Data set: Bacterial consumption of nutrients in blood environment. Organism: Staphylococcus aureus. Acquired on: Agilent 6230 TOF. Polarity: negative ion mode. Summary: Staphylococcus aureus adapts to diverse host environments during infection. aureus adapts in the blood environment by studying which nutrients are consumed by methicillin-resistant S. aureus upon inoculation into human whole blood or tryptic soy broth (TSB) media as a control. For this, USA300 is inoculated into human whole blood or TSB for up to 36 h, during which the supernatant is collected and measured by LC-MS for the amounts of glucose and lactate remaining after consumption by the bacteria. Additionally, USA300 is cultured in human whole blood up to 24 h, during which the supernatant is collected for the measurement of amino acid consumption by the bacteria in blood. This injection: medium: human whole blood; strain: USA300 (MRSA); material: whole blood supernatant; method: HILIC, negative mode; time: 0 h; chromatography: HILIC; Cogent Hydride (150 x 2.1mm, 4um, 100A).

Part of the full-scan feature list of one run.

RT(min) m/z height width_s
5.31 602.289 2.6e4 7
5.31 412.179 2.3e4 9
5.31 456.229 2.1e4 10
5.31 411.181 1.7e4 6
5.31 517.230 1.7e4 6
5.31 257.067 1.6e4 7
5.31 138.859 1.5e4 6
5.31 438.204 1.5e4 9
5.31 236.086 1.4e4 4
5.31 347.144 1.3e4 7
5.31 478.224 1.1e4 6
5.31 541.264 1.1e4 8
5.31 629.368 9.1e3 9
5.31 507.248 9.0e3 15
5.32 333.081 4.0e4 4
5.32 197.041 3.9e4 8
5.32 346.150 3.7e4 8
5.32 243.169 2.5e4 9
5.32 338.152 2.2e4 8
5.32 377.199 2.1e4 5
5.32 476.261 1.9e4 5
5.32 557.315 1.8e4 6
5.32 511.242 1.8e4 8
5.32 416.174 1.7e4 7
5.32 499.235 1.5e4 4
5.32 606.345 1.4e4 5
5.32 510.253 1.3e4 6
5.32 501.228 1.1e4 5
5.32 756.404 1.0e4 7
5.34 545.281 4.0e4 11
5.34 221.090 4.0e4 5
5.34 197.963 3.9e4 8
5.34 302.167 3.3e4 4
5.34 278.125 3.1e4 10
5.34 218.028 2.9e4 4
5.34 349.094 2.5e4 6
5.34 222.954 2.3e4 7
5.34 304.147 2.2e4 4
5.34 341.221 2.1e4 6
5.34 205.083 1.9e4 5
5.34 238.093 1.6e4 8
5.36 72.009 4.1e4 5
5.36 288.157 3.9e4 5
5.36 471.256 3.8e4 6
5.36 367.112 3.6e4 4
5.36 170.023 3.2e4 8
5.36 189.012 3.2e4 4
5.36 202.018 3.2e4 5
5.36 313.117 2.4e4 5
5.36 887.468 2.2e4 4
5.36 272.086 2.0e4 5
5.36 319.163 1.7e4 4
5.36 272.157 1.6e4 5
5.36 578.374 1.5e4 7
5.36 74.025 1.4e4 4
5.36 240.085 1.3e4 10
5.36 579.367 1.2e4 4
5.37 159.074 3.2e4 4
5.37 337.099 3.1e4 4
5.37 204.967 2.7e4 5
5.37 269.112 2.5e4 8
5.37 519.207 2.1e4 5
5.37 116.070 1.9e4 4
5.37 206.959 1.8e4 7
5.37 160.954 1.1e4 7
5.37 375.986 9.8e3 4
5.37 356.069 9.2e3 4
5.39 155.055 2.5e4 5
5.39 231.944 2.3e4 5
5.39 168.065 2.1e4 4
5.39 296.087 1.9e4 4
5.39 233.944 1.7e4 4
5.39 581.524 1.6e4 10
5.39 158.056 1.6e4 3
5.39 184.059 1.6e4 4
5.39 252.045 1.2e4 4
5.39 307.997 1.2e4 4
5.39 88.039 1.0e4 3
5.41 129.975 3.4e4 10
5.41 136.985 1.5e4 14
5.41 177.065 1.2e4 10
5.41 156.026 1.1e4 5
5.41 65.999 1.0e4 6
5.41 242.098 9.0e3 3
5.41 647.931 7.2e3 8
5.42 145.922 1.5e4 14
5.42 126.987 1.4e4 4
5.42 57.976 8.9e3 102
5.42 575.328 7.8e3 16
5.42 142.925 6.6e3 16
5.42 105.959 6.2e3 20
5.44 264.933 1.3e4 54
5.44 578.868 1.3e4 110
5.44 740.848 9.4e3 40
5.44 442.893 9.1e3 95
5.44 84.008 9.0e3 17
5.44 876.826 6.8e3 39
5.46 808.837 8.9e3 39
5.49 116.926 8.6e3 18
5.49 1038.000 7.7e3 20
